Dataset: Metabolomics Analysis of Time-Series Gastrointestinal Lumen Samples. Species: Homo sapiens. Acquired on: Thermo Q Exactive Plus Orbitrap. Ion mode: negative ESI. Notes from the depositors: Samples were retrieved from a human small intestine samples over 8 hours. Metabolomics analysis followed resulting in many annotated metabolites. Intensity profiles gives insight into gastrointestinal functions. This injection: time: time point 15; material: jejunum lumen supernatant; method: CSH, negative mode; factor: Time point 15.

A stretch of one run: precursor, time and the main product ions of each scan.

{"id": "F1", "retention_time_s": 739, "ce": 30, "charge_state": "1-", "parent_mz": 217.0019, "data": {"116.9381": 7, "132.9805": 5, "135.0437": 5, "156.9422": 5, "174.9911": 100, "217.0019": 75}}

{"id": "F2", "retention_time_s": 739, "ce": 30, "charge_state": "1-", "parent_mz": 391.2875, "data": {"107.8855": 17, "198.0062": 75, "305.8683": 15, "331.2660": 100}}

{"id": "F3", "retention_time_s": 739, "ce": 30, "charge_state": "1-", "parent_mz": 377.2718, "data": {"150.0013": 41, "199.2971": 100, "221.3393": 44, "235.9710": 61, "304.2114": 57}}

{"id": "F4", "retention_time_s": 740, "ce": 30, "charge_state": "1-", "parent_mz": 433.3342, "data": {"199.9869": 58, "296.7103": 26, "312.0778": 26, "331.2682": 100, "373.3119": 53, "385.3300": 28, "395.4260": 29}}

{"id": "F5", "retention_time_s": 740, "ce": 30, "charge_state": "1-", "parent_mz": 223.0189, "data": {"141.0154": 100}}

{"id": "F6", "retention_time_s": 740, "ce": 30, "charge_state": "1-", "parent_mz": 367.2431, "data": {"145.8367": 47, "157.0392": 48, "201.7633": 65, "202.7945": 43, "202.9866": 100, "217.0009": 59, "242.1823": 43, "316.0878": 52}}

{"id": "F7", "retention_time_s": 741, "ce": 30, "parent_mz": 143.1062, "data": {"74.7077": 5, "75.7773": 5, "75.8618": 5, "83.4195": 5, "143.1063": 100}}

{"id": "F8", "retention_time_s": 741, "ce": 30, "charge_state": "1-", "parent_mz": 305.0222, "data": {"141.0154": 100}}

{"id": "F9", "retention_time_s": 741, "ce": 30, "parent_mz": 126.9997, "data": {"73.0891": 94, "75.0337": 79, "80.9407": 85, "83.9997": 76, "85.0764": 88, "85.9839": 85, "87.8610": 85, "88.1158": 87, "102.9925": 76, "103.0521": 93, "104.0043": 100, "119.9055": 85}}

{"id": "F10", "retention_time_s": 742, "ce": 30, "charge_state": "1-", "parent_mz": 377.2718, "data": {"75.0086": 74, "102.8961": 81, "132.8357": 76, "223.9806": 100, "365.3586": 88}}

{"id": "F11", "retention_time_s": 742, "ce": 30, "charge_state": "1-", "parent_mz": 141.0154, "data": {"71.8835": 100, "110.3172": 89}}

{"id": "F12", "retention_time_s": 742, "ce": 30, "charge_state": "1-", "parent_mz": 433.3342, "data": {"104.9518": 20, "118.9680": 47, "158.7999": 21, "244.9752": 19, "331.2674": 100, "373.3134": 40}}

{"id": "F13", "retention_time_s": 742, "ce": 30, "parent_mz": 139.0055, "data": {"96.9586": 100, "139.0054": 30}}

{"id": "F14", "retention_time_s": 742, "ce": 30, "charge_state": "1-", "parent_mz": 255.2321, "data": {"173.1172": 1, "255.2320": 100}}

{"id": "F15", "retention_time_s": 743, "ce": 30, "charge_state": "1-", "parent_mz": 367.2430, "data": {"78.8915": 50, "128.5651": 49, "164.3894": 45, "202.9868": 100, "312.4914": 57}}

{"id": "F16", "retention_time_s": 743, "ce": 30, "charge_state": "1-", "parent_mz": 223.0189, "data": {"141.0154": 100}}

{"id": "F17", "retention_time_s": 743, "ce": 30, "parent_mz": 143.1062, "data": {"100.3446": 4, "102.5584": 4, "119.3543": 4, "143.1064": 100}}

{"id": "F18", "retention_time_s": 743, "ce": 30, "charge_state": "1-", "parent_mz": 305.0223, "data": {"141.0154": 100}}

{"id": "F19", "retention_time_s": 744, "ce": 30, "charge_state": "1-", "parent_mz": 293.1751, "data": {"136.0884": 6, "192.1145": 12, "193.1586": 55, "220.1460": 38, "221.1537": 98, "236.1044": 100, "249.1854": 22, "293.1767": 35}}

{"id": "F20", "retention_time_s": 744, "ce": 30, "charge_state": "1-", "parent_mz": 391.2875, "data": {"142.0004": 14, "201.0335": 22, "294.8116": 14, "331.2661": 100}}

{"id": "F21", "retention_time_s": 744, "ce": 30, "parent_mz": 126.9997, "data": {"86.1045": 100}}

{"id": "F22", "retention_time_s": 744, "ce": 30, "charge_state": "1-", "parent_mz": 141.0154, "data": {"88.6788": 100, "126.7890": 92, "133.7793": 90}}

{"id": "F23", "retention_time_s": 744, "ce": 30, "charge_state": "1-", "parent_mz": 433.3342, "data": {"98.0929": 24, "186.8188": 27, "331.2665": 100, "373.3153": 38}}

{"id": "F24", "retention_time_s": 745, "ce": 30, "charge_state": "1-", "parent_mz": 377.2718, "data": {"92.9788": 73, "126.0518": 70, "264.2433": 73, "272.2482": 81, "345.2081": 100}}

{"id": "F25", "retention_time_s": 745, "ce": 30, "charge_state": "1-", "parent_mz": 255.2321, "data": {"173.1163": 1, "255.2321": 100}}

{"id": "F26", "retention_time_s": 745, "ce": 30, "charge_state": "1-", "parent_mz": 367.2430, "data": {"92.9029": 33, "202.9872": 100, "217.0017": 30}}

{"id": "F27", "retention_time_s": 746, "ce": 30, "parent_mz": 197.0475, "data": {"115.0384": 39, "115.0750": 100, "139.0053": 47}}

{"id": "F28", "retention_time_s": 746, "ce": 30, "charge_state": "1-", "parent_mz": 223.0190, "data": {"141.0154": 100}}

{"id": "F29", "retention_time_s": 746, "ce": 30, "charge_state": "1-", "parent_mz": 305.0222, "data": {"141.0154": 100}}

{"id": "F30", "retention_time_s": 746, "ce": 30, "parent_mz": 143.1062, "data": {"71.6762": 4, "109.3864": 4, "143.1060": 100}}

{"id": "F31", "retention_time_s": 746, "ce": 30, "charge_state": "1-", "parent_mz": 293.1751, "data": {"71.0123": 7, "192.1136": 13, "193.1585": 51, "220.1460": 41, "221.1537": 100, "236.1046": 90, "249.1850": 25, "293.1764": 40}}

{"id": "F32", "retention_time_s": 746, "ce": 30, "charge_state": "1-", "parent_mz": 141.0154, "data": {"73.3293": 68, "92.2579": 70, "95.2575": 100}}

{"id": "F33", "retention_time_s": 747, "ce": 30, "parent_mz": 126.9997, "data": {"99.3333": 91, "107.5018": 100}}

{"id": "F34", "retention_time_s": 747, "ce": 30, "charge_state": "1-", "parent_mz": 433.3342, "data": {"142.5524": 16, "145.6926": 15, "147.3763": 15, "196.9429": 100, "304.2181": 21, "331.2663": 32}}

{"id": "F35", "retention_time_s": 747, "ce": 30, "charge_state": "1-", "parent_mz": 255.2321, "data": {"173.1168": 1, "255.2320": 100}}

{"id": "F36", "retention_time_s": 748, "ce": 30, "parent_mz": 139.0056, "data": {"96.9585": 100, "139.0054": 37}}

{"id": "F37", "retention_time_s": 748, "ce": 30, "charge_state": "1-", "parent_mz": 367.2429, "data": {"92.9267": 53, "200.8553": 85, "202.9860": 100}}

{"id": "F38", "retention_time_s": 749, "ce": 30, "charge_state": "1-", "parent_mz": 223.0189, "data": {"141.0154": 100}}

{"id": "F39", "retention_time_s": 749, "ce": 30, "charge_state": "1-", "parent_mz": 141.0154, "data": {"82.2784": 73, "88.9911": 100, "112.6496": 98}}

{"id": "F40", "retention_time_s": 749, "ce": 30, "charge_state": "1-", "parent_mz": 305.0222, "data": {"141.0154": 100}}

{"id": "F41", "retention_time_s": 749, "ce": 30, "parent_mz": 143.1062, "data": {"70.1030": 4, "87.8144": 4, "119.8198": 5, "143.1062": 100}}

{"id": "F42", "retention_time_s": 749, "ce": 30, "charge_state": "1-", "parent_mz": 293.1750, "data": {"71.0124": 7, "136.0884": 8, "192.1143": 13, "193.1585": 57, "220.1458": 34, "221.1536": 100, "236.1043": 99, "249.1852": 21, "293.1758": 41}}

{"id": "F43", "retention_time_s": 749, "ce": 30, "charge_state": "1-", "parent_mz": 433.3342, "data": {"104.9526": 34, "118.9681": 39, "138.9344": 24, "196.9210": 98, "196.9433": 84, "203.0447": 29, "206.0691": 26, "208.7922": 24, "223.2563": 29, "304.2042": 38, "331.2667": 100}}

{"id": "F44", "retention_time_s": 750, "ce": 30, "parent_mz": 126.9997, "data": {"74.6857": 100, "78.4635": 88, "90.9315": 96, "97.3811": 86}}

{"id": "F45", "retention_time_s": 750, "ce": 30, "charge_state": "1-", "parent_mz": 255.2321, "data": {"173.1168": 1, "255.2320": 100}}

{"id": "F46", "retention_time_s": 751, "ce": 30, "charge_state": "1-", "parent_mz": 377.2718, "data": {"104.1136": 88, "123.2925": 95, "130.6391": 89, "294.4129": 100, "298.3311": 88}}

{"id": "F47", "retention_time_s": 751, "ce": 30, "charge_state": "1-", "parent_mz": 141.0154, "data": {"70.4891": 100, "94.2868": 95, "97.5059": 99}}

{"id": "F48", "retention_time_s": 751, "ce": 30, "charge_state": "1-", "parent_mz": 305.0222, "data": {"141.0154": 100}}

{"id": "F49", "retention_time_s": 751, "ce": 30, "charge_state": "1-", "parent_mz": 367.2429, "data": {"110.0860": 62, "202.9878": 100, "217.0023": 99}}

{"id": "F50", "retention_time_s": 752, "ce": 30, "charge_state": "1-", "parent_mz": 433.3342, "data": {"118.9681": 17, "162.8474": 13, "196.9392": 100, "207.1562": 13, "212.8035": 17, "308.9102": 15, "331.2664": 55, "373.3130": 59}}

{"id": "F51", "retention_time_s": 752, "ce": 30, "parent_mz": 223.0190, "data": {"141.0154": 100}}
